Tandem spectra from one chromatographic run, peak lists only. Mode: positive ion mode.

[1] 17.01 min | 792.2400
• peak 280.994 19
• peak 355.004 12
• peak 357.030 10
• peak 371.053 10
• peak 429.064 20
• peak 430.052 19
• peak 431.013 29
• peak 447.028 13
• peak 503.027 23
• peak 504.106 27
• peak 505.079 66
• peak 521.078 11
• peak 742.956 100
• peak 757.065 39

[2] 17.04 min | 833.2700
• peak 184.795 22
• peak 281.142 14
• peak 342.086 12
• peak 355.073 12
• peak 489.455 37
• peak 490.269 100
• peak 505.046 28
• peak 615.578 13
• peak 709.991 24
• peak 711.096 12
• peak 712.130 96
• peak 728.051 54
• peak 742.343 27
• peak 767.977 18

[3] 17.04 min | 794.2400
• peak 184.073 100
• peak 185.077 17
• peak 237.079 17
• peak 238.079 6
• peak 239.076 12
• peak 283.047 7
• peak 287.007 6
• peak 343.015 10
• peak 355.071 9
• peak 356.070 11
• peak 357.067 30
• peak 358.070 8
• peak 359.066 8
• peak 361.023 7

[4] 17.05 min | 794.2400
• peak 283.128 15
• peak 357.141 17
• peak 373.175 15
• peak 431.043 34
• peak 432.123 15
• peak 433.078 16
• peak 447.112 16
• peak 504.185 17
• peak 505.119 50
• peak 506.133 40
• peak 507.065 51
• peak 744.428 33
• peak 745.155 100
• peak 759.128 49

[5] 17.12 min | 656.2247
• peak 236.980 17
• peak 311.018 18
• peak 370.974 3
• peak 607.025 100

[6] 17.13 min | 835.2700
• peak 208.041 71
• peak 329.051 49
• peak 582.071 98
• peak 628.673 46
• peak 635.602 45
• peak 637.220 74
• peak 638.035 91
• peak 649.616 100
• peak 650.533 90
• peak 691.696 37
• peak 730.285 63
• peak 744.241 57
• peak 753.560 40
• peak 817.124 57

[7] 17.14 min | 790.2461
• peak 149.045 15
• peak 184.073 7
• peak 223.064 12
• peak 225.043 9
• peak 237.079 67
• peak 266.998 14
• peak 281.051 39
• peak 285.009 25
• peak 299.062 25
• peak 341.017 44
• peak 355.070 100
• peak 359.028 29
• peak 415.037 8
• peak 429.089 12

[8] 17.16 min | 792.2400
• peak 184.049 63
• peak 281.019 27
• peak 357.143 15
• peak 371.067 17
• peak 429.081 22
• peak 430.056 19
• peak 431.067 34
• peak 447.097 16
• peak 503.075 38
• peak 504.117 30
• peak 505.133 73
• peak 742.205 22
• peak 743.095 100
• peak 757.188 50

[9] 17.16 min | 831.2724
• peak 184.000 74
• peak 185.058 8
• peak 250.294 24
• peak 488.544 36
• peak 489.505 19
• peak 506.465 27
• peak 507.435 22
• peak 576.294 7
• peak 577.333 10
• peak 647.523 12
• peak 711.513 10
• peak 770.614 16
• peak 771.521 75
• peak 772.467 100

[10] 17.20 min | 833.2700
• peak 355.804 25
• peak 489.333 20
• peak 561.218 17
• peak 562.306 19
• peak 563.975 64
• peak 579.197 42
• peak 580.088 59
• peak 635.019 29
• peak 636.027 100
• peak 712.148 20
• peak 728.104 25
• peak 773.526 22
• peak 814.551 16
• peak 816.630 15

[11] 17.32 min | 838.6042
• peak 653.471 95
• peak 743.029 2
• peak 761.569 4
• peak 778.572 10
• peak 779.487 7
• peak 780.473 100
• peak 791.585 3
• peak 802.478 4
• peak 803.592 2
• peak 820.564 3

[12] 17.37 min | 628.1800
• peak 237.079 100
• peak 238.080 27
• peak 239.076 44
• peak 341.304 4
• peak 355.070 6
• peak 356.069 5
• peak 357.067 11

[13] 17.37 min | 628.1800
• peak 207.023 3
• peak 236.984 100
• peak 237.996 33
• peak 238.996 51
• peak 269.170 3
• peak 313.056 4
• peak 341.251 35
• peak 342.258 7
• peak 355.037 3
• peak 356.040 2
• peak 357.084 5
• peak 578.178 4
• peak 579.056 16
• peak 610.913 20

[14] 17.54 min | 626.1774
• peak 149.045 4
• peak 163.060 3
• peak 221.084 14
• peak 237.079 13
• peak 239.095 4
• peak 266.999 4
• peak 281.051 11
• peak 285.009 6
• peak 299.061 7
• peak 355.070 100
• peak 371.065 3
• peak 400.984 6
• peak 415.037 7
• peak 489.055 3

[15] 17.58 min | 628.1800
• peak 149.045 8
• peak 221.084 16
• peak 223.081 7
• peak 237.079 17
• peak 239.079 7
• peak 281.051 14
• peak 283.048 8
• peak 285.009 9
• peak 299.062 7
• peak 355.070 60
• peak 356.070 40
• peak 357.067 100
• peak 402.983 8
• peak 417.034 8

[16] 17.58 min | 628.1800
• peak 237.108 59
• peak 238.113 24
• peak 239.078 28
• peak 341.350 13
• peak 342.354 4
• peak 355.100 57
• peak 356.107 32
• peak 357.099 100
• peak 373.169 4
• peak 577.815 9
• peak 578.994 99
• peak 595.130 34
• peak 610.291 10
• peak 611.159 30

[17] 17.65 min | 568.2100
• peak 237.079 100
• peak 238.080 30
• peak 239.076 54
• peak 311.097 2
• peak 313.095 4

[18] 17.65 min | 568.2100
• peak 221.103 3
• peak 236.982 100
• peak 237.997 35
• peak 239.002 61
• peak 310.993 6
• peak 312.066 4
• peak 312.999 12
• peak 373.082 4
• peak 384.986 2
• peak 387.123 4
• peak 447.087 9
• peak 461.159 3
• peak 551.175 3

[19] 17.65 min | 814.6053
• peak 98.103 4
• peak 98.984 4
• peak 158.990 3
• peak 184.073 100
• peak 187.975 3
• peak 502.331 14
• peak 503.331 12
• peak 536.504 3
• peak 577.469 4
• peak 695.426 4
• peak 714.641 4
• peak 761.668 4
• peak 770.576 5
• peak 796.573 9

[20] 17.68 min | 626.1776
• peak 149.045 6
• peak 163.061 6
• peak 221.084 16
• peak 237.079 22
• peak 239.095 5
• peak 266.999 4
• peak 281.051 14
• peak 285.010 7
• peak 299.062 10
• peak 355.070 100
• peak 371.065 6
• peak 400.985 9
• peak 415.037 9
• peak 489.056 4

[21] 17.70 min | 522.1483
• peak 147.066 15
• peak 149.045 48
• peak 167.055 5
• peak 221.084 14
• peak 239.095 3
• peak 264.269 2
• peak 265.272 2
• peak 281.051 100
• peak 299.061 66
• peak 326.966 14
• peak 341.017 13
• peak 344.976 17
• peak 359.028 9
• peak 415.037 36

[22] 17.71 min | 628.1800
• peak 163.060 8
• peak 221.084 17
• peak 237.079 24
• peak 238.079 7
• peak 239.077 10
• peak 281.051 11
• peak 283.048 7
• peak 299.062 7
• peak 355.070 68
• peak 356.070 44
• peak 357.067 100
• peak 402.983 6
• peak 417.035 9
• peak 491.054 9

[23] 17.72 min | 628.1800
• peak 237.087 70
• peak 238.059 24
• peak 239.070 36
• peak 341.338 3
• peak 355.039 60
• peak 356.067 42
• peak 357.071 100
• peak 373.087 4
• peak 576.992 4
• peak 578.911 94
• peak 595.108 32
• peak 609.636 4
• peak 610.505 9
• peak 611.129 34

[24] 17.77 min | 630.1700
• peak 236.989 22
• peak 238.007 23
• peak 238.984 52
• peak 289.176 26
• peak 341.178 17
• peak 345.190 100
• peak 346.185 20
• peak 355.972 20
• peak 356.977 75
• peak 357.965 30
• peak 359.049 45
• peak 580.989 65
• peak 597.114 26
• peak 613.017 28

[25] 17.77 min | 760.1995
• peak 184.073 57
• peak 185.077 21
• peak 186.078 17
• peak 207.032 8
• peak 223.064 41
• peak 225.043 22
• peak 266.999 15
• peak 281.051 50
• peak 285.010 27
• peak 299.062 35
• peak 341.018 17
• peak 355.070 100
• peak 359.029 11
• peak 429.089 10

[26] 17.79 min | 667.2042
• peak 339.235 25
• peak 363.805 21
• peak 445.286 21
• peak 537.396 21
• peak 542.611 54
• peak 543.430 16
• peak 591.295 19
• peak 601.270 17
• peak 607.554 21
• peak 609.284 65
• peak 611.497 19
• peak 648.677 41
• peak 649.492 100
• peak 650.350 26

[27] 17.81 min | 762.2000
• peak 223.064 71
• peak 224.064 18
• peak 225.045 28
• peak 266.999 18
• peak 281.051 68
• peak 282.051 26
• peak 283.048 30
• peak 285.010 32
• peak 299.061 42
• peak 301.059 20
• peak 341.016 17
• peak 355.070 100
• peak 356.070 50
• peak 357.067 89

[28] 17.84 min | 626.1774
• peak 149.045 6
• peak 163.060 7
• peak 221.084 16
• peak 237.079 23
• peak 239.095 5
• peak 266.999 3
• peak 281.051 14
• peak 285.010 7
• peak 299.062 9
• peak 355.070 100
• peak 371.065 7
• peak 400.984 9
• peak 415.037 9
• peak 489.055 4

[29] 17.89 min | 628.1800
• peak 163.060 7
• peak 221.084 15
• peak 223.081 6
• peak 237.079 22
• peak 238.080 6
• peak 239.076 9
• peak 281.051 10
• peak 283.048 7
• peak 299.062 6
• peak 355.069 62
• peak 356.070 37
• peak 357.067 100
• peak 417.034 9
• peak 491.053 9

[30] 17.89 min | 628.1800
• peak 236.984 62
• peak 238.025 23
• peak 239.000 32
• peak 311.115 2
• peak 341.264 12
• peak 354.986 58
• peak 355.955 31
• peak 356.983 100
• peak 373.122 3
• peak 577.302 4
• peak 578.853 94
• peak 594.127 4
• peak 595.028 31
• peak 610.968 39

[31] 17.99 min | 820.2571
• peak 149.045 16
• peak 163.060 43
• peak 184.073 34
• peak 221.084 17
• peak 225.043 10
• peak 237.079 100
• peak 281.051 24
• peak 299.062 16
• peak 311.098 27
• peak 327.093 18
• peak 341.017 20
• peak 355.070 23
• peak 359.028 11
• peak 415.036 11

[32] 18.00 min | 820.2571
• peak 236.966 7
• peak 280.945 4
• peak 355.037 2
• peak 428.980 11
• peak 502.989 31
• peak 724.115 3
• peak 724.996 8
• peak 761.441 4
• peak 769.686 3
• peak 771.029 100

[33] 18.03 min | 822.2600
• peak 149.045 22
• peak 163.060 50
• peak 184.073 53
• peak 221.084 16
• peak 237.079 100
• peak 238.079 20
• peak 239.076 24
• peak 281.051 20
• peak 299.063 11
• peak 311.099 18
• peak 327.091 15
• peak 341.018 11
• peak 355.070 12
• peak 357.069 10

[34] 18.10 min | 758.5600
• peak 183.991 100
• peak 184.986 32
• peak 186.007 11
• peak 634.356 2
• peak 698.445 2
• peak 740.639 2

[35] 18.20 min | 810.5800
• peak 125.000 4
• peak 184.073 100
• peak 185.077 26
• peak 186.078 17
• peak 187.081 2

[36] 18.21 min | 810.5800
• peak 183.984 100
• peak 184.978 33
• peak 185.987 15
• peak 186.988 2

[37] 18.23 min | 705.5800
• peak 184.073 100
• peak 185.077 26
• peak 186.077 11

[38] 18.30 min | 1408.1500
• peak 685.532 2
• peak 686.568 3
• peak 703.578 96
• peak 704.561 100
• peak 705.551 19
• peak 717.579 4
• peak 718.586 3
• peak 886.614 58
• peak 887.625 76
• peak 888.620 16

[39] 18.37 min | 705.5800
• peak 125.000 5
• peak 184.073 100
• peak 185.077 27
• peak 186.078 12

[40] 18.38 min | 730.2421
• peak 237.058 22
• peak 311.088 4
• peak 385.104 2
• peak 680.513 18
• peak 681.164 100

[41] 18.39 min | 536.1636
• peak 147.066 15
• peak 149.045 47
• peak 167.055 5
• peak 221.084 13
• peak 223.064 10
• peak 239.095 4
• peak 281.051 100
• peak 299.062 66
• peak 326.966 12
• peak 341.018 15
• peak 344.976 15
• peak 359.029 10
• peak 415.037 52
• peak 503.107 3

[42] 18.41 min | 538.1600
• peak 147.066 24
• peak 149.045 74
• peak 151.041 22
• peak 281.051 86
• peak 282.051 42
• peak 283.048 100
• peak 299.061 58
• peak 300.062 27
• peak 301.059 67
• peak 328.963 19
• peak 343.015 22
• peak 346.974 20
• peak 416.037 18
• peak 417.035 93

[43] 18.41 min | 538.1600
• peak 281.020 9
• peak 282.041 5
• peak 283.036 13
• peak 298.965 3
• peak 301.044 3
• peak 504.221 4
• peak 505.064 44
• peak 520.125 8
• peak 521.056 100

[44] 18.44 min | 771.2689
• peak 184.021 100
• peak 185.007 6
• peak 528.481 3
• peak 646.374 5
• peak 647.521 2
• peak 711.468 36
• peak 712.484 20

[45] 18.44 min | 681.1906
• peak 162.994 13
• peak 207.038 5
• peak 223.141 3
• peak 237.056 100
• peak 281.046 2
• peak 311.101 14
• peak 355.134 3
• peak 385.034 10
• peak 429.038 4
• peak 459.078 11

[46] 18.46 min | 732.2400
• peak 184.073 100
• peak 237.079 52
• peak 238.080 14
• peak 239.076 16
• peak 311.098 3

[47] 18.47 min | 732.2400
• peak 184.018 34
• peak 237.030 9
• peak 238.044 3
• peak 239.026 3
• peak 681.289 3
• peak 682.518 16
• peak 683.141 100

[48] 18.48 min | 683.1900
• peak 149.045 12
• peak 163.060 30
• peak 165.057 6
• peak 181.071 5
• peak 221.084 8
• peak 225.043 5
• peak 237.079 100
• peak 238.080 24
• peak 239.076 32
• peak 281.051 10
• peak 282.051 5
• peak 283.049 5
• peak 299.062 6
• peak 301.059 5

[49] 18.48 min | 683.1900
• peak 162.954 19
• peak 206.976 7
• peak 223.031 5
• peak 236.984 100
• peak 238.010 41
• peak 239.008 45
• peak 311.058 12
• peak 311.999 8
• peak 313.087 10
• peak 385.120 6
• peak 386.059 5
• peak 386.982 7
• peak 459.104 7
• peak 461.107 10

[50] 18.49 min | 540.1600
• peak 149.045 49
• peak 151.041 38
• peak 281.051 30
• peak 282.051 28
• peak 283.048 100
• peak 284.048 28
• peak 285.046 42
• peak 300.062 19
• peak 301.059 65
• peak 302.060 20
• peak 303.056 26
• peak 417.034 20
• peak 418.035 22
• peak 419.032 74

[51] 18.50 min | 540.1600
• peak 281.057 2
• peak 282.148 3
• peak 283.093 10
• peak 284.075 3
• peak 285.073 4
• peak 301.096 3
• peak 506.192 3
• peak 507.100 40
• peak 523.070 100

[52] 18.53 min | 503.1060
• peak 147.066 34
• peak 149.045 100
• peak 167.055 12
• peak 221.084 29
• peak 239.095 9
• peak 281.051 97
• peak 299.061 63
• peak 326.966 31
• peak 341.017 25
• peak 344.976 38
• peak 359.028 15
• peak 399.004 3
• peak 415.037 55

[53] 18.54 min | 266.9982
• peak 123.082 63
• peak 129.086 62
• peak 169.042 96
• peak 176.120 31
• peak 179.160 88
• peak 193.148 27
• peak 240.947 15
• peak 249.126 19
• peak 258.298 45
• peak 258.903 100

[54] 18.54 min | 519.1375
• peak 130.147 2
• peak 147.066 22
• peak 149.045 60
• peak 167.056 6
• peak 221.084 15
• peak 223.063 8
• peak 225.041 4
• peak 281.051 100
• peak 299.061 64
• peak 326.966 15
• peak 341.017 16
• peak 344.976 23
• peak 359.029 8
• peak 415.037 22

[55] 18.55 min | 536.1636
• peak 147.065 15
• peak 149.045 47
• peak 167.055 6
• peak 221.084 14
• peak 223.064 10
• peak 239.095 4
• peak 281.051 100
• peak 299.061 61
• peak 326.965 12
• peak 341.017 16
• peak 344.976 15
• peak 359.028 10
• peak 415.036 52
• peak 503.109 3

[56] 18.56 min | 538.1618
• peak 147.066 26
• peak 149.045 77
• peak 151.041 19
• peak 221.084 15
• peak 281.051 87
• peak 282.051 35
• peak 283.048 100
• peak 299.061 55
• peak 300.062 27
• peak 301.059 65
• peak 328.964 14
• peak 343.015 22
• peak 346.973 24
• peak 417.034 93

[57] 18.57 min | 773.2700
• peak 100.951 5
• peak 107.935 7
• peak 124.028 5
• peak 125.014 6
• peak 184.073 100
• peak 185.076 31
• peak 186.077 15
• peak 297.721 6
• peak 329.698 7
• peak 415.026 7
• peak 426.651 5
• peak 730.172 6
• peak 761.742 6

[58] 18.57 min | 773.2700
• peak 184.094 97
• peak 185.060 38
• peak 186.138 14
• peak 327.194 7
• peak 388.385 9
• peak 465.275 8
• peak 648.414 11
• peak 653.077 15
• peak 709.650 7
• peak 713.416 100
• peak 714.351 9
• peak 737.512 6
• peak 755.565 8
• peak 756.491 7

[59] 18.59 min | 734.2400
• peak 184.073 100
• peak 185.077 18
• peak 186.077 3
• peak 237.079 13
• peak 238.080 6
• peak 239.076 11
• peak 240.077 2

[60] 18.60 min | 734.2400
• peak 183.970 57
• peak 184.981 11
• peak 237.007 4
• peak 238.080 2
• peak 239.002 6
• peak 683.405 3
• peak 685.040 100

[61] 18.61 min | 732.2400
• peak 184.073 100
• peak 237.079 30
• peak 238.080 8
• peak 239.076 10

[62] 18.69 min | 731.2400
• peak 184.037 51
• peak 185.022 8
• peak 237.050 11
• peak 238.068 8
• peak 681.005 6
• peak 682.120 100
• peak 712.582 7
• peak 713.637 3

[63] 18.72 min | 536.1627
• peak 147.065 16
• peak 149.045 47
• peak 167.055 6
• peak 221.084 14
• peak 223.064 11
• peak 239.095 4
• peak 281.051 100
• peak 299.061 66
• peak 326.966 13
• peak 341.017 17
• peak 344.976 16
• peak 359.028 12
• peak 415.037 52
• peak 503.107 3

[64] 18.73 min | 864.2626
• peak 149.045 16
• peak 223.063 15
• peak 225.043 15
• peak 237.079 81
• peak 266.998 16
• peak 281.050 30
• peak 285.010 34
• peak 299.062 23
• peak 341.018 35
• peak 355.069 100
• peak 359.028 28
• peak 429.088 9
• peak 478.325 8
• peak 526.326 8

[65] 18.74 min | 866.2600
• peak 281.051 7
• peak 354.998 59
• peak 355.987 27
• peak 357.055 43
• peak 371.131 9
• peak 429.084 12
• peak 431.085 13
• peak 445.106 8
• peak 447.035 11
• peak 502.986 11
• peak 505.012 14
• peak 579.042 10
• peak 816.945 100
• peak 831.142 33

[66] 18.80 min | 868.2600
• peak 283.130 16
• peak 355.058 45
• peak 356.059 41
• peak 357.010 65
• peak 358.016 29
• peak 359.138 19
• peak 430.038 13
• peak 505.029 25
• peak 506.011 15
• peak 507.111 14
• peak 818.724 62
• peak 819.325 100
• peak 832.466 17
• peak 833.257 40

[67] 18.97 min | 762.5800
• peak 125.000 4
• peak 184.073 100
• peak 185.077 44
• peak 186.078 48
• peak 187.081 10

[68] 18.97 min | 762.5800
• peak 184.017 100
• peak 185.004 54
• peak 185.996 54
• peak 186.963 11
• peak 498.397 2

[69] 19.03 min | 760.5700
• peak 183.972 100
• peak 184.980 26
• peak 186.049 11

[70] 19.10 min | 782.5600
• peak 184.021 17
• peak 597.497 3
• peak 598.476 19
• peak 599.452 7
• peak 721.662 13
• peak 722.471 100
• peak 723.379 36

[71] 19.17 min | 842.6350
• peak 125.000 5
• peak 146.982 16
• peak 184.073 100
• peak 278.012 3
• peak 295.823 3
• peak 366.209 3
• peak 393.664 3
• peak 516.689 3
• peak 519.686 3
• peak 522.181 3
• peak 637.516 6
• peak 643.316 3
• peak 659.500 38
• peak 684.576 3

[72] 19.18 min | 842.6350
• peak 184.057 6
• peak 659.531 12
• peak 783.441 100
• peak 784.548 92
• peak 806.898 2
• peak 810.686 2

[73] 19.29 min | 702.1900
• peak 149.045 21
• peak 221.084 23
• peak 237.079 100
• peak 238.080 26
• peak 239.076 36
• peak 341.017 45
• peak 342.017 25
• peak 343.015 47
• peak 355.070 38
• peak 357.067 37
• peak 359.029 28
• peak 361.025 32
• peak 429.088 22
• peak 431.086 46

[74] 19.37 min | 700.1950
• peak 149.045 10
• peak 163.060 10
• peak 221.084 15
• peak 225.043 7
• peak 237.079 100
• peak 281.051 11
• peak 299.062 6
• peak 311.098 5
• peak 341.017 41
• peak 355.070 42
• peak 359.028 28
• peak 400.984 6
• peak 429.088 44
• peak 475.003 5

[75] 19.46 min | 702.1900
• peak 221.084 14
• peak 237.079 100
• peak 238.080 30
• peak 239.076 34
• peak 341.017 26
• peak 342.018 13
• peak 343.015 27
• peak 355.069 22
• peak 356.070 14
• peak 357.067 31
• peak 359.028 15
• peak 361.026 19
• peak 429.088 17
• peak 431.086 38

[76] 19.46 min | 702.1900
• peak 206.997 5
• peak 237.012 100
• peak 238.019 36
• peak 239.006 43
• peak 311.110 8
• peak 313.037 7
• peak 354.999 6
• peak 357.088 8
• peak 429.035 15
• peak 430.071 13
• peak 431.029 40
• peak 653.034 24
• peak 669.033 17
• peak 684.904 11

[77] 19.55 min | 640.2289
• peak 207.000 3
• peak 237.010 100
• peak 311.043 15
• peak 355.025 4
• peak 371.027 15
• peak 385.012 6
• peak 459.063 4

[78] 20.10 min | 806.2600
• peak 163.060 3
• peak 223.064 3
• peak 237.079 100
• peak 238.079 28
• peak 239.076 27
• peak 311.097 5
• peak 312.098 3
• peak 313.095 3
• peak 623.499 3

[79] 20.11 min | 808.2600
• peak 146.981 9
• peak 163.060 4
• peak 184.073 31
• peak 223.064 2
• peak 237.079 100
• peak 238.080 47
• peak 239.076 76
• peak 240.076 12
• peak 241.071 5
• peak 311.099 4
• peak 312.098 4
• peak 313.095 6
• peak 624.504 14
• peak 625.509 3

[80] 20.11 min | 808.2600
• peak 237.039 10
• peak 238.025 6
• peak 239.019 8
• peak 240.015 2
• peak 748.458 8
• peak 749.513 2
• peak 756.920 3
• peak 758.249 29
• peak 759.130 100

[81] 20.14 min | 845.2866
• peak 184.139 9
• peak 550.375 7
• peak 563.693 4
• peak 639.528 4
• peak 689.646 3
• peak 741.844 3
• peak 768.454 5
• peak 784.528 17
• peak 785.449 100
• peak 786.531 38
• peak 797.879 3
• peak 815.676 3
• peak 827.729 4
• peak 832.560 12

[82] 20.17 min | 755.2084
• peak 163.081 3
• peak 184.035 4
• peak 207.096 6
• peak 223.001 3
• peak 237.057 100
• peak 281.117 3
• peak 311.055 20
• peak 385.173 2
• peak 459.137 4
• peak 533.086 36
• peak 613.457 5
• peak 614.545 4

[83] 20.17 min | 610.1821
• peak 147.066 5
• peak 149.045 17
• peak 221.084 34
• peak 239.095 10
• peak 266.999 12
• peak 281.051 22
• peak 285.010 21
• peak 299.062 14
• peak 344.977 3
• peak 355.070 100
• peak 356.070 13
• peak 400.985 16
• peak 415.037 11
• peak 418.995 4

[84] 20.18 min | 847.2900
• peak 436.788 27
• peak 464.488 17
• peak 466.687 20
• peak 506.460 57
• peak 507.295 25
• peak 522.007 21
• peak 551.324 39
• peak 663.540 37
• peak 704.472 61
• peak 739.603 25
• peak 765.684 17
• peak 787.588 100
• peak 788.654 87
• peak 829.599 82

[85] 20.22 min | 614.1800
• peak 149.045 20
• peak 221.084 22
• peak 222.085 12
• peak 223.081 26
• peak 283.048 19
• peak 287.007 18
• peak 301.059 13
• peak 355.070 20
• peak 356.070 26
• peak 357.067 100
• peak 358.068 46
• peak 359.065 56
• peak 404.980 11
• peak 419.032 12

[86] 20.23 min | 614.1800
• peak 221.037 3
• peak 223.070 3
• peak 283.049 4
• peak 285.099 2
• peak 355.045 22
• peak 356.069 28
• peak 357.076 100
• peak 358.066 46
• peak 359.069 63
• peak 373.086 4
• peak 374.096 2
• peak 375.060 3
• peak 581.081 10
• peak 597.057 5

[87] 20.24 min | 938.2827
• peak 149.045 17
• peak 221.084 9
• peak 223.063 9
• peak 225.043 11
• peak 237.079 75
• peak 266.999 22
• peak 281.051 31
• peak 285.009 35
• peak 299.062 26
• peak 341.018 50
• peak 355.069 100
• peak 359.028 33
• peak 429.088 11
• peak 673.516 17

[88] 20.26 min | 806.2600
• peak 163.060 3
• peak 223.063 3
• peak 237.079 100
• peak 238.080 26
• peak 239.076 27
• peak 311.098 5
• peak 312.099 2
• peak 313.095 3

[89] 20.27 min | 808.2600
• peak 163.060 3
• peak 184.073 12
• peak 223.062 3
• peak 237.079 100
• peak 238.080 51
• peak 239.076 70
• peak 240.077 12
• peak 241.072 4
• peak 311.097 4
• peak 312.099 4
• peak 313.095 6

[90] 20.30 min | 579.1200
• peak 221.075 48
• peak 222.031 21
• peak 223.074 46
• peak 265.269 17
• peak 283.120 26
• peak 301.045 15
• peak 355.144 55
• peak 356.009 64
• peak 357.140 100
• peak 414.992 34
• peak 417.083 74
• peak 489.960 17
• peak 491.030 22
• peak 560.746 10

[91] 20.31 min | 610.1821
• peak 147.066 5
• peak 149.045 15
• peak 221.084 32
• peak 239.095 9
• peak 266.999 11
• peak 281.051 20
• peak 285.010 19
• peak 299.062 13
• peak 344.977 4
• peak 355.070 100
• peak 400.985 15
• peak 415.037 11
• peak 418.995 5
• peak 489.055 3

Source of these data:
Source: Homo sapiens
Acquired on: LTQ Velos ETD
Sample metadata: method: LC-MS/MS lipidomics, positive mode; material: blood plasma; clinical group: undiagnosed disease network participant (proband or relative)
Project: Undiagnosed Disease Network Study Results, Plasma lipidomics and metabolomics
